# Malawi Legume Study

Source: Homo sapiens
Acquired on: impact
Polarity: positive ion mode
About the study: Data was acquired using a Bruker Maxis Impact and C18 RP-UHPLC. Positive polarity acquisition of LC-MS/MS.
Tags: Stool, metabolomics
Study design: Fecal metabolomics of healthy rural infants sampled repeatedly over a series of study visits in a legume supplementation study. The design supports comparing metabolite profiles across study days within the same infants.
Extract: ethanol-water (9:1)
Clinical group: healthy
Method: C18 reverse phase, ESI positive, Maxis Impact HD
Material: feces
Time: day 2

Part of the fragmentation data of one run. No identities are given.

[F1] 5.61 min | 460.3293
[
- 109.1030 (11)
- 119.0388 (10)
- 136.0611 (80)
- 137.0639 (11)
- 150.8842 (7)
- 158.0917 (8)
- 161.1340 (9)
- 186.0587 (10)
- 188.0082 (9)
- 195.0032 (13)
- 241.1763 (10)
- 275.0659 (9)
- 277.2242 (9)
- 297.2006 (8)
- 362.2036 (10)
- 369.1947 (8)
- 375.1073 (15)
- 378.1107 (9)
- 402.0134 (11)
- 413.1592 (10)
- 414.0286 (8)
- 415.3052 (12)
- 417.0283 (8)
- 419.2276 (9)
- 422.3452 (12)
- 451.2138 (8)
- 458.3821 (11)
- 460.3296 (100)
]

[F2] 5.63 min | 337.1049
[
- 89.0581 (4)
- 135.0798 (3)
- 199.0202 (3)
- 213.0735 (3)
- 226.9965 (3)
- 232.9954 (3)
- 237.1662 (4)
- 241.0876 (4)
- 244.1900 (3)
- 245.1048 (5)
- 261.0981 (9)
- 262.0994 (3)
- 265.2124 (3)
- 266.1445 (4)
- 267.0953 (3)
- 272.2532 (5)
- 280.8857 (3)
- 287.1044 (4)
- 293.0973 (3)
- 294.0555 (4)
- 305.1477 (3)
- 317.1530 (4)
- 318.1851 (3)
- 326.8165 (3)
- 332.9247 (3)
- 335.1873 (15)
- 335.2928 (3)
- 337.1058 (100)
]

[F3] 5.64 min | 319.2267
[
- 84.0800 (9)
- 151.1088 (8)
- 173.1241 (9)
- 198.1322 (7)
- 208.9300 (6)
- 214.0354 (11)
- 229.1004 (6)
- 234.1736 (8)
- 248.0711 (8)
- 251.1325 (6)
- 270.0547 (5)
- 270.8428 (7)
- 279.0166 (8)
- 292.2339 (8)
- 305.0695 (12)
- 317.1959 (14)
- 319.2272 (100)
]

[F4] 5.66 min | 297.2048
[
- 83.0852 (5)
- 85.1037 (2)
- 95.0852 (4)
- 97.1007 (2)
- 109.1035 (2)
- 111.1150 (2)
- 112.1107 (2)
- 121.0992 (2)
- 127.0842 (3)
- 140.1136 (2)
- 143.1064 (3)
- 185.1648 (2)
- 196.2081 (2)
- 219.2076 (7)
- 236.2351 (2)
- 237.2207 (6)
- 238.2553 (2)
- 252.2735 (8)
- 255.1890 (2)
- 255.2300 (8)
- 259.1655 (2)
- 264.2646 (2)
- 279.2372 (2)
- 282.2147 (2)
- 282.2394 (2)
- 282.2790 (53)
- 295.2230 (19)
- 297.2050 (100)
]

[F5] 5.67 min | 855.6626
[
- 293.1805 (10)
- 294.1832 (2)
- 311.1902 (32)
- 312.1949 (7)
- 329.2012 (46)
- 330.2054 (8)
- 347.2126 (38)
- 348.2142 (4)
- 583.4266 (100)
- 584.4288 (40)
- 585.4208 (13)
- 586.4132 (4)
- 587.4166 (3)
]

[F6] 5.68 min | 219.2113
[
- 95.0856 (7)
- 107.0810 (11)
- 121.0969 (22)
- 131.0023 (18)
- 135.1142 (11)
- 137.1364 (9)
- 148.9977 (8)
- 157.0878 (16)
- 164.1523 (6)
- 165.0618 (6)
- 165.1064 (6)
- 167.0209 (27)
- 167.0952 (7)
- 168.0271 (7)
- 169.0293 (6)
- 174.1115 (10)
- 175.1006 (7)
- 178.8026 (6)
- 183.1139 (15)
- 184.1043 (22)
- 186.1142 (15)
- 195.1255 (14)
- 203.0550 (8)
- 207.0511 (10)
- 209.0864 (6)
- 213.0862 (8)
- 217.0723 (19)
- 219.2130 (100)
]

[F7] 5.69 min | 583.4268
[
- 207.0858 (8)
- 208.0591 (6)
- 214.0290 (6)
- 234.0707 (6)
- 293.1753 (13)
- 294.1844 (9)
- 311.1921 (100)
- 312.1939 (9)
- 313.1811 (6)
- 315.1809 (6)
- 327.2767 (6)
- 329.1642 (8)
- 329.2010 (67)
- 330.2050 (16)
- 334.2165 (6)
- 337.1158 (6)
- 345.1918 (13)
- 347.1758 (7)
- 347.2146 (67)
- 347.2589 (8)
- 348.2132 (14)
- 389.1510 (5)
- 429.7556 (7)
- 453.7675 (6)
- 473.1488 (6)
- 502.3056 (6)
- 563.3281 (6)
- 583.4224 (81)
]

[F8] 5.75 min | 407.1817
[
- 80.9417 (7)
- 84.0770 (9)
- 178.0103 (5)
- 180.8904 (5)
- 191.1095 (7)
- 195.1706 (5)
- 221.1501 (7)
- 226.9358 (7)
- 242.1291 (5)
- 270.1069 (11)
- 272.1530 (7)
- 272.9496 (5)
- 275.1530 (7)
- 329.2160 (5)
- 335.0188 (5)
- 339.2266 (14)
- 345.1616 (5)
- 347.2098 (5)
- 355.1265 (7)
- 355.2642 (7)
- 365.1390 (10)
- 381.9082 (5)
- 383.0562 (7)
- 387.2528 (5)
- 396.1608 (11)
- 405.2143 (6)
- 405.3416 (7)
- 407.1857 (100)
]

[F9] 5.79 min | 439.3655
[
- 109.1010 (8)
- 112.0898 (12)
- 115.0371 (6)
- 116.0908 (4)
- 138.1248 (4)
- 143.0718 (4)
- 145.0492 (7)
- 147.0591 (4)
- 158.0945 (12)
- 175.1174 (8)
- 177.0063 (4)
- 202.1564 (5)
- 211.1169 (6)
- 221.2355 (4)
- 226.9642 (5)
- 232.0670 (5)
- 232.9757 (4)
- 249.1819 (6)
- 269.2747 (5)
- 299.2282 (4)
- 299.2638 (17)
- 336.8920 (7)
- 378.3105 (4)
- 380.3150 (6)
- 421.7357 (4)
- 422.3403 (7)
- 437.3500 (34)
- 439.3653 (100)
]

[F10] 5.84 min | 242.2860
[
- 139.1103 (7)
- 156.0763 (6)
- 171.0192 (5)
- 172.9969 (11)
- 189.0738 (5)
- 191.0213 (8)
- 199.0661 (7)
- 205.7717 (5)
- 218.1571 (9)
- 230.1704 (5)
- 231.1262 (17)
- 242.2883 (100)
]

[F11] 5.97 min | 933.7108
[
- 243.0916 (6)
- 261.1010 (8)
- 319.1951 (8)
- 337.2063 (48)
- 338.2094 (10)
- 343.2232 (12)
- 355.2170 (100)
- 356.2198 (20)
- 357.2205 (3)
- 373.2272 (9)
- 374.2314 (2)
- 635.4579 (100)
- 636.4616 (39)
- 637.4637 (9)
]

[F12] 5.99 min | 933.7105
[
- 243.0914 (6)
- 261.1019 (8)
- 319.1964 (8)
- 320.2011 (3)
- 337.2062 (47)
- 338.2099 (10)
- 343.2240 (10)
- 355.2168 (98)
- 356.2207 (18)
- 357.2224 (3)
- 373.2262 (10)
- 374.2303 (2)
- 635.4583 (100)
- 636.4614 (39)
- 637.4633 (9)
]

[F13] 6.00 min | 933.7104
[
- 225.0815 (3)
- 243.0905 (2)
- 261.1035 (10)
- 262.1045 (3)
- 319.1952 (7)
- 320.1954 (3)
- 337.2060 (42)
- 338.2105 (12)
- 343.2235 (8)
- 355.2165 (77)
- 356.2229 (17)
- 357.2170 (3)
- 373.2271 (7)
- 374.2348 (3)
- 635.3705 (4)
- 635.4579 (100)
- 636.4616 (37)
- 637.4613 (9)
- 638.4625 (3)
]

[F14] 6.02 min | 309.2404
[
- 90.9748 (5)
- 95.0867 (6)
- 123.0885 (7)
- 133.0631 (12)
- 139.1144 (7)
- 142.0768 (6)
- 149.0115 (8)
- 149.1303 (11)
- 157.1104 (7)
- 161.9830 (6)
- 163.1452 (6)
- 168.1500 (5)
- 176.1500 (5)
- 177.1558 (6)
- 196.8667 (5)
- 225.1271 (7)
- 243.0839 (5)
- 245.2284 (6)
- 250.9987 (8)
- 251.2475 (6)
- 269.2451 (11)
- 271.2237 (5)
- 279.1058 (5)
- 285.1171 (5)
- 290.0695 (8)
- 299.1521 (12)
- 304.9428 (5)
- 309.2414 (100)
]

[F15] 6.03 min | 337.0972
[
- 83.0850 (42)
- 133.1076 (36)
- 161.1338 (34)
- 163.1034 (29)
- 165.0587 (32)
- 166.1794 (56)
- 170.9749 (30)
- 175.9841 (33)
- 184.0723 (32)
- 203.0496 (34)
- 208.0575 (33)
- 221.1883 (33)
- 225.0673 (33)
- 240.0868 (30)
- 253.9853 (36)
- 261.1050 (100)
- 273.1127 (45)
- 281.2529 (40)
- 293.8978 (48)
- 311.0055 (42)
- 314.1032 (44)
- 315.1347 (47)
- 319.2036 (32)
- 320.2028 (30)
- 320.3225 (32)
- 321.0165 (41)
- 335.1508 (38)
- 335.2300 (38)
]

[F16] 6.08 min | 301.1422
[
- 81.0711 (4)
- 95.0799 (5)
- 112.0876 (6)
- 118.0625 (5)
- 129.0897 (9)
- 130.0522 (5)
- 147.1179 (7)
- 159.0088 (5)
- 162.0611 (6)
- 162.1384 (7)
- 163.0145 (6)
- 167.1334 (4)
- 168.1245 (5)
- 197.1967 (6)
- 205.1259 (4)
- 227.0747 (5)
- 228.9161 (6)
- 239.1337 (4)
- 242.0930 (7)
- 254.2838 (7)
- 266.2863 (4)
- 276.1619 (4)
- 282.2816 (10)
- 284.2805 (4)
- 285.2321 (4)
- 289.1630 (5)
- 299.2008 (4)
- 301.1445 (100)
]

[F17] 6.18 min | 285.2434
[
- 83.0877 (12)
- 86.0979 (10)
- 97.1021 (10)
- 107.0871 (8)
- 109.1001 (17)
- 111.1115 (10)
- 113.0617 (19)
- 119.0898 (9)
- 119.1303 (9)
- 127.0739 (11)
- 127.1143 (24)
- 137.1316 (13)
- 143.0732 (9)
- 154.9436 (12)
- 165.1309 (14)
- 187.1299 (10)
- 207.2084 (10)
- 234.9578 (15)
- 239.2395 (19)
- 249.2214 (11)
- 250.2184 (13)
- 258.7412 (10)
- 263.0022 (11)
- 265.1436 (9)
- 266.2797 (10)
- 268.3011 (9)
- 275.1536 (9)
- 285.2432 (100)
]

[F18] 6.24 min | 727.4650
[
- 142.0617 (2)
- 173.0947 (2)
- 199.0951 (2)
- 200.1064 (3)
- 215.0906 (2)
- 216.9796 (2)
- 271.1586 (2)
- 285.1064 (2)
- 302.8558 (2)
- 357.3221 (2)
- 365.8416 (2)
- 422.1974 (2)
- 435.2330 (2)
- 437.2570 (2)
- 449.2011 (2)
- 479.2575 (2)
- 496.3349 (2)
- 507.2986 (2)
- 578.2915 (2)
- 585.1176 (2)
- 592.3136 (2)
- 610.3377 (2)
- 641.3584 (3)
- 654.0779 (2)
- 676.0288 (2)
- 681.8795 (2)
- 692.7599 (2)
- 727.4640 (100)
]

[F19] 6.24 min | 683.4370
[
- 123.1195 (2)
- 140.9653 (2)
- 172.9446 (2)
- 179.0328 (2)
- 199.0924 (2)
- 200.1069 (3)
- 212.8204 (2)
- 228.0130 (2)
- 230.1178 (2)
- 259.1120 (2)
- 268.9717 (2)
- 331.1869 (2)
- 368.1613 (2)
- 438.8705 (2)
- 439.7787 (3)
- 474.9857 (2)
- 522.2972 (2)
- 557.0145 (2)
- 597.3315 (4)
- 598.3327 (4)
- 628.5681 (2)
- 632.4421 (2)
- 663.4600 (2)
- 672.4057 (2)
- 673.0396 (2)
- 680.3843 (2)
- 680.4922 (3)
- 683.4355 (100)
]

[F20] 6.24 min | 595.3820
[
- 111.0481 (3)
- 127.0378 (3)
- 163.1492 (3)
- 190.2401 (4)
- 213.0887 (3)
- 227.0611 (3)
- 259.1200 (5)
- 265.0135 (6)
- 299.0443 (3)
- 311.6989 (3)
- 332.1728 (3)
- 339.2813 (6)
- 347.1656 (3)
- 364.2572 (3)
- 383.8351 (5)
- 424.7080 (4)
- 434.2599 (4)
- 434.7366 (3)
- 435.6635 (3)
- 441.7487 (3)
- 443.2345 (3)
- 509.2770 (7)
- 510.2769 (9)
- 518.2307 (4)
- 520.1995 (3)
- 556.3124 (3)
- 563.7542 (3)
- 595.3842 (100)
]

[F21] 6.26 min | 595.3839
[
- 104.1068 (2)
- 162.0313 (2)
- 163.1086 (2)
- 171.0657 (4)
- 199.0930 (2)
- 216.9749 (2)
- 242.2717 (2)
- 283.0183 (2)
- 289.1118 (2)
- 300.9069 (2)
- 303.1306 (5)
- 303.1825 (2)
- 313.2780 (3)
- 326.2055 (2)
- 337.2130 (3)
- 339.2912 (4)
- 345.1342 (3)
- 415.2168 (2)
- 416.2451 (2)
- 454.2445 (3)
- 488.0805 (3)
- 507.7440 (2)
- 509.2736 (4)
- 518.2409 (3)
- 521.1344 (2)
- 536.0391 (3)
- 550.2426 (2)
- 595.3807 (100)
]

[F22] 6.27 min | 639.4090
[
- 141.0204 (2)
- 171.0648 (1)
- 184.1054 (1)
- 199.0993 (1)
- 213.0419 (1)
- 257.1384 (1)
- 259.1026 (1)
- 271.1529 (1)
- 287.1501 (2)
- 303.1445 (1)
- 321.7020 (1)
- 322.2301 (1)
- 325.1385 (1)
- 326.6790 (1)
- 334.3000 (1)
- 337.1089 (1)
- 339.2213 (1)
- 352.7685 (1)
- 357.2331 (1)
- 371.2152 (1)
- 486.7994 (1)
- 488.5301 (1)
- 512.1879 (1)
- 560.3329 (1)
- 568.3154 (1)
- 621.4101 (1)
- 636.4598 (1)
- 639.4117 (100)
]

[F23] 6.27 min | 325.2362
[
- 83.0847 (9)
- 85.0643 (7)
- 95.0177 (9)
- 100.1227 (8)
- 105.0302 (11)
- 111.0786 (9)
- 115.0706 (7)
- 137.1323 (11)
- 152.0602 (11)
- 165.1076 (6)
- 167.0396 (10)
- 181.1272 (8)
- 189.0905 (6)
- 195.1757 (6)
- 197.0521 (8)
- 217.1483 (10)
- 218.1359 (12)
- 261.2241 (10)
- 269.0413 (6)
- 275.0670 (12)
- 276.8089 (12)
- 280.0020 (9)
- 282.0829 (9)
- 283.2659 (6)
- 307.1727 (7)
- 312.0916 (9)
- 323.2538 (14)
- 325.2395 (100)
]

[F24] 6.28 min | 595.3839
[
- 104.1043 (1)
- 120.9911 (1)
- 134.0896 (2)
- 155.0078 (1)
- 170.0950 (1)
- 171.0634 (1)
- 200.1064 (1)
- 215.0907 (1)
- 230.1082 (1)
- 243.1222 (1)
- 259.1163 (1)
- 271.1560 (1)
- 283.0159 (1)
- 283.2682 (2)
- 293.1477 (1)
- 298.0799 (1)
- 311.1565 (1)
- 330.1918 (2)
- 339.2963 (4)
- 346.7075 (1)
- 433.2333 (2)
- 443.7266 (2)
- 443.7898 (1)
- 509.2762 (1)
- 563.3273 (2)
- 586.8196 (1)
- 592.4415 (1)
- 595.3843 (100)
]

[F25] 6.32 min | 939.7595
[
- 321.2126 (10)
- 339.2229 (43)
- 340.2260 (8)
- 345.2401 (11)
- 357.2337 (48)
- 358.2374 (10)
- 375.2444 (20)
- 376.2476 (5)
- 639.4915 (100)
- 640.4936 (39)
- 641.4973 (9)
]

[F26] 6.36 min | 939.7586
[
- 321.2124 (9)
- 339.2226 (43)
- 340.2257 (8)
- 345.2398 (13)
- 357.2329 (46)
- 358.2363 (9)
- 375.2431 (22)
- 376.2470 (4)
- 639.4904 (100)
- 640.4939 (39)
- 641.4938 (10)
]

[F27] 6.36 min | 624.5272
[
- 323.2572 (100)
- 324.2607 (19)
- 325.2363 (17)
- 326.2413 (3)
- 622.0311 (12)
]

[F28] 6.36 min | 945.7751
[
- 321.2107 (4)
- 339.2233 (24)
- 340.2265 (9)
- 341.2262 (3)
- 345.2392 (100)
- 346.2430 (21)
- 357.2327 (23)
- 358.2358 (9)
- 359.2379 (3)
- 361.2256 (3)
- 375.2433 (11)
- 376.2448 (4)
- 639.4896 (24)
- 640.4940 (23)
- 641.4895 (21)
- 642.4780 (6)
- 643.4838 (6)
- 644.4851 (2)
- 645.5070 (23)
- 646.5115 (9)
]

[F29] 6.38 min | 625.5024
[
- 217.1278 (3)
- 303.1845 (3)
- 322.2279 (17)
- 322.7289 (6)
- 323.2570 (100)
- 324.2607 (18)
- 325.2362 (67)
- 326.2393 (11)
- 472.3640 (4)
- 472.8617 (3)
- 473.3517 (7)
- 473.8548 (4)
- 540.0092 (2)
- 622.0302 (31)
- 623.0319 (8)
]

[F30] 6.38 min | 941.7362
[
- 321.2101 (10)
- 339.2219 (45)
- 340.2261 (10)
- 345.2395 (14)
- 346.2417 (2)
- 357.2325 (54)
- 358.2359 (11)
- 375.2437 (21)
- 376.2463 (4)
- 639.4904 (100)
- 640.4930 (38)
- 641.4770 (19)
- 642.4741 (7)
- 643.4840 (2)
]

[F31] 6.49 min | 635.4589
[
- 215.1000 (4)
- 217.1129 (4)
- 337.1061 (20)
- 337.2115 (20)
- 338.1122 (7)
- 338.2054 (5)
- 343.2267 (8)
- 355.1651 (2)
- 355.2170 (100)
- 356.2223 (23)
- 357.2265 (3)
- 373.2283 (79)
- 374.2305 (10)
- 396.2461 (3)
- 635.4581 (86)
]

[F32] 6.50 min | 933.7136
[
- 337.2085 (13)
- 338.2101 (2)
- 343.2235 (34)
- 355.2174 (51)
- 356.2216 (9)
- 373.2270 (38)
- 374.2304 (5)
- 635.4595 (100)
- 636.4620 (36)
- 637.4660 (9)
- 641.4719 (3)
]

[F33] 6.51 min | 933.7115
[
- 337.2054 (9)
- 338.2102 (3)
- 343.2239 (34)
- 355.2173 (48)
- 356.2210 (9)
- 373.2270 (36)
- 374.2321 (7)
- 635.4583 (100)
- 636.4606 (44)
- 637.4637 (10)
- 641.4816 (3)
]

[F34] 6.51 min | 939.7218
[
- 337.2132 (2)
- 343.2232 (100)
- 344.2287 (16)
- 345.2291 (3)
- 355.2174 (6)
- 356.2198 (2)
- 373.2310 (5)
- 374.2300 (2)
- 635.4561 (7)
- 636.4595 (8)
- 637.4589 (8)
- 639.4508 (2)
- 640.4540 (2)
- 641.4755 (35)
- 642.4812 (14)
]

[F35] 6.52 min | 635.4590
[
- 277.1557 (4)
- 308.2477 (6)
- 317.0161 (3)
- 318.2205 (3)
- 321.2370 (6)
- 337.1087 (18)
- 337.2118 (13)
- 338.1021 (3)
- 338.2092 (3)
- 339.2230 (6)
- 341.1982 (4)
- 343.2278 (6)
- 355.2185 (100)
- 356.2134 (8)
- 357.2131 (8)
- 373.1692 (4)
- 373.2243 (29)
- 374.2084 (3)
- 375.2171 (4)
- 428.2669 (3)
- 447.3045 (4)
- 475.2208 (4)
- 487.2355 (3)
- 527.1394 (6)
- 587.7878 (4)
- 594.3064 (3)
- 599.3398 (4)
- 635.4634 (39)
]

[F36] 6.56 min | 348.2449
[
- 85.0639 (5)
- 95.0542 (4)
- 99.9887 (4)
- 112.0277 (5)
- 112.9902 (4)
- 121.0355 (9)
- 130.9933 (5)
- 167.0269 (9)
- 177.1576 (5)
- 180.1263 (5)
- 181.1429 (4)
- 186.0577 (4)
- 217.2016 (4)
- 219.2103 (12)
- 230.1402 (4)
- 237.2188 (5)
- 237.7554 (3)
- 239.1363 (5)
- 269.1895 (3)
- 293.1839 (6)
- 301.1513 (4)
- 311.1935 (34)
- 311.2607 (6)
- 329.2022 (20)
- 330.1994 (6)
- 333.2076 (5)
- 333.3135 (5)
- 348.2428 (100)
]

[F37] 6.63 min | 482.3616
[
- 88.0293 (6)
- 98.9823 (7)
- 104.1066 (43)
- 113.1196 (7)
- 184.0748 (23)
- 203.0826 (6)
- 226.9188 (8)
- 230.1894 (8)
- 267.2278 (7)
- 283.1713 (7)
- 337.7201 (8)
- 339.2837 (7)
- 341.2692 (13)
- 341.3105 (19)
- 342.3102 (18)
- 343.1966 (6)
- 367.1962 (21)
- 379.2244 (9)
- 401.6751 (10)
- 430.1641 (7)
- 433.7742 (6)
- 445.2329 (7)
- 459.1950 (7)
- 464.3134 (9)
- 480.1915 (8)
- 480.3013 (7)
- 480.3442 (24)
- 482.3653 (100)
]

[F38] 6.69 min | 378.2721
[
- 85.0645 (15)
- 112.0277 (22)
- 119.0826 (14)
- 121.0666 (17)
- 131.0010 (19)
- 131.0843 (27)
- 135.1158 (14)
- 136.0737 (14)
- 151.1540 (14)
- 177.1330 (20)
- 181.0633 (17)
- 187.1518 (14)
- 195.1338 (27)
- 197.1252 (14)
- 201.1538 (15)
- 203.1716 (13)
- 205.1152 (16)
- 233.1061 (17)
- 251.1129 (22)
- 269.2259 (24)
- 287.2329 (34)
- 288.2418 (17)
- 295.1858 (15)
- 338.1971 (13)
- 357.2386 (17)
- 376.2586 (20)
- 376.2857 (14)
- 378.2736 (100)
]

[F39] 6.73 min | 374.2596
[
- 81.0714 (4)
- 83.0857 (4)
- 93.0697 (2)
- 95.0839 (4)
- 97.0634 (2)
- 107.0868 (2)
- 123.1186 (2)
- 131.0005 (5)
- 133.1024 (3)
- 149.0124 (8)
- 167.0250 (8)
- 197.1235 (8)
- 206.1268 (4)
- 243.1454 (3)
- 245.2263 (6)
- 263.2391 (14)
- 264.2430 (4)
- 319.1975 (6)
- 337.2057 (40)
- 337.2751 (5)
- 338.2133 (7)
- 338.2789 (2)
- 339.2076 (3)
- 355.2098 (10)
- 356.2201 (1)
- 368.4453 (1)
- 372.3096 (2)
- 374.2596 (100)
]

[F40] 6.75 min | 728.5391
[
- 319.1945 (3)
- 337.2057 (9)
- 374.2598 (35)
- 374.7617 (17)
- 375.2632 (5)
- 377.2683 (100)
- 378.2712 (15)
- 551.4006 (16)
- 551.9006 (12)
- 552.4006 (4)
]

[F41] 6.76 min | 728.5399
[
- 243.1449 (2)
- 319.1936 (2)
- 337.2067 (8)
- 374.2605 (40)
- 374.7634 (16)
- 375.2631 (5)
- 377.2683 (100)
- 378.2713 (16)
- 551.3990 (17)
- 551.9020 (12)
- 552.4024 (4)
]

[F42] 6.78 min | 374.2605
[
- 81.0690 (7)
- 97.0632 (3)
- 109.1003 (4)
- 121.0915 (3)
- 131.0006 (6)
- 133.1022 (4)
- 149.0128 (9)
- 165.1628 (3)
- 167.0272 (3)
- 169.0292 (3)
- 175.1495 (3)
- 194.1770 (3)
- 197.1230 (7)
- 243.1410 (3)
- 263.2362 (10)
- 264.2133 (3)
- 264.2471 (5)
- 280.1481 (3)
- 319.1993 (4)
- 333.1667 (3)
- 335.1892 (3)
- 337.1659 (8)
- 337.2098 (27)
- 337.2743 (9)
- 338.2096 (4)
- 353.2334 (3)
- 372.3103 (4)
- 374.2597 (100)
]

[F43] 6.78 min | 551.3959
[
- 81.0728 (6)
- 83.0820 (5)
- 108.0873 (5)
- 112.0259 (5)
- 129.0540 (6)
- 197.1212 (8)
- 206.1245 (7)
- 209.1211 (4)
- 210.0910 (6)
- 214.1184 (4)
- 243.1433 (5)
- 279.2438 (5)
- 292.1498 (6)
- 319.1974 (7)
- 320.1970 (7)
- 337.2068 (25)
- 337.2765 (4)
- 339.1964 (4)
- 347.2278 (6)
- 357.6707 (6)
- 374.2628 (100)
- 374.7582 (31)
- 375.2483 (13)
- 375.7555 (11)
- 384.3390 (4)
- 462.2070 (4)
- 513.1661 (5)
- 545.2607 (5)
]

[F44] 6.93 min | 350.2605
[
- 75.0418 (5)
- 83.0874 (4)
- 95.0833 (9)
- 109.0976 (4)
- 112.0278 (21)
- 113.0548 (3)
- 115.0138 (4)
- 121.0344 (15)
- 131.0011 (6)
- 139.1109 (3)
- 149.0164 (12)
- 167.0282 (7)
- 173.1384 (5)
- 175.1084 (4)
- 185.0346 (5)
- 215.9917 (4)
- 219.0118 (3)
- 223.0543 (11)
- 231.1478 (30)
- 232.1377 (8)
- 239.2374 (7)
- 287.7180 (4)
- 314.2517 (4)
- 321.9663 (4)
- 331.2159 (22)
- 343.6595 (3)
- 346.2098 (3)
- 350.2619 (100)
]

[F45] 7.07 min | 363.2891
[
- 75.0410 (2)
- 95.0868 (2)
- 109.0978 (3)
- 125.0445 (2)
- 131.0010 (2)
- 137.1310 (2)
- 140.9333 (2)
- 144.0780 (2)
- 165.9543 (3)
- 171.0193 (2)
- 176.1582 (2)
- 178.1529 (2)
- 186.0197 (2)
- 213.0449 (2)
- 225.0742 (2)
- 231.0333 (2)
- 231.1463 (13)
- 232.0368 (2)
- 271.1347 (4)
- 297.3725 (3)
- 321.2938 (3)
- 331.2167 (2)
- 334.2536 (2)
- 339.2181 (2)
- 345.7064 (3)
- 348.7821 (3)
- 361.3667 (3)
- 363.2885 (100)
]

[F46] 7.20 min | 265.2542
[
- 81.0682 (11)
- 83.0833 (5)
- 95.0845 (16)
- 97.1013 (5)
- 107.0854 (7)
- 109.0997 (5)
- 110.1014 (4)
- 111.0792 (7)
- 111.1175 (11)
- 123.1181 (11)
- 135.1173 (10)
- 137.1250 (3)
- 149.1332 (12)
- 150.1351 (3)
- 157.1658 (5)
- 163.1490 (9)
- 165.1644 (12)
- 169.1588 (6)
- 176.1520 (4)
- 179.1436 (7)
- 179.1647 (4)
- 245.2276 (4)
- 246.2308 (8)
- 247.2435 (10)
- 265.2566 (100)
]

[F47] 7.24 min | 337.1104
[
- 97.0949 (2)
- 110.9746 (4)
- 127.9955 (3)
- 130.9987 (3)
- 140.9870 (4)
- 153.0168 (3)
- 169.1590 (4)
- 172.0248 (3)
- 183.0053 (5)
- 189.0068 (11)
- 191.0070 (3)
- 199.0036 (5)
- 201.0154 (4)
- 212.0309 (3)
- 215.0186 (2)
- 251.1177 (2)
- 253.0728 (2)
- 265.0795 (5)
- 274.1426 (3)
- 283.1615 (3)
- 291.1624 (3)
- 295.1043 (3)
- 307.0186 (3)
- 319.1678 (3)
- 321.1610 (3)
- 335.1792 (4)
- 335.2668 (4)
- 337.1074 (100)
]

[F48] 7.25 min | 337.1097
[
- 153.0094 (3)
- 174.9914 (3)
- 176.9845 (3)
- 181.0287 (4)
- 183.0478 (4)
- 189.9975 (3)
- 193.0140 (2)
- 205.0506 (3)
- 223.1024 (6)
- 225.0408 (3)
- 229.0440 (3)
- 266.1497 (3)
- 267.0848 (4)
- 267.1032 (5)
- 269.0712 (4)
- 289.1031 (3)
- 293.0533 (4)
- 293.1809 (3)
- 293.2966 (3)
- 335.1567 (3)
- 335.1879 (3)
- 337.1064 (100)
]

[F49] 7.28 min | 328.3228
[
- 79.0525 (8)
- 94.0720 (7)
- 95.0676 (10)
- 145.0013 (9)
- 156.0801 (9)
- 179.0069 (9)
- 189.1662 (7)
- 190.9996 (6)
- 203.1489 (6)
- 229.1635 (6)
- 247.2406 (7)
- 249.2573 (7)
- 262.2327 (13)
- 278.7390 (13)
- 280.2404 (6)
- 281.2421 (9)
- 311.2910 (24)
- 318.2399 (11)
- 326.2157 (9)
- 326.3760 (5)
- 328.3264 (100)
]

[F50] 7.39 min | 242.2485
[
- 85.0259 (6)
- 85.0978 (4)
- 149.1297 (6)
- 242.2504 (100)
]

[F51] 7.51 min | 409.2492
[
- 80.9472 (100)
- 81.0226 (8)
- 82.9426 (29)
- 141.8970 (10)
- 145.0024 (9)
- 151.0705 (5)
- 151.1091 (8)
- 162.0515 (7)
- 198.9600 (6)
- 219.1920 (8)
- 248.2073 (9)
- 281.2300 (7)
- 298.2643 (6)
- 299.2701 (8)
- 300.2723 (7)
- 317.2531 (11)
- 317.2872 (14)
- 332.2625 (6)
- 334.0766 (7)
- 343.2692 (7)
- 351.2371 (9)
- 351.2965 (9)
- 352.2076 (9)
- 363.1110 (7)
- 366.1909 (6)
- 392.3236 (6)
- 395.2599 (11)
- 399.2475 (10)
]
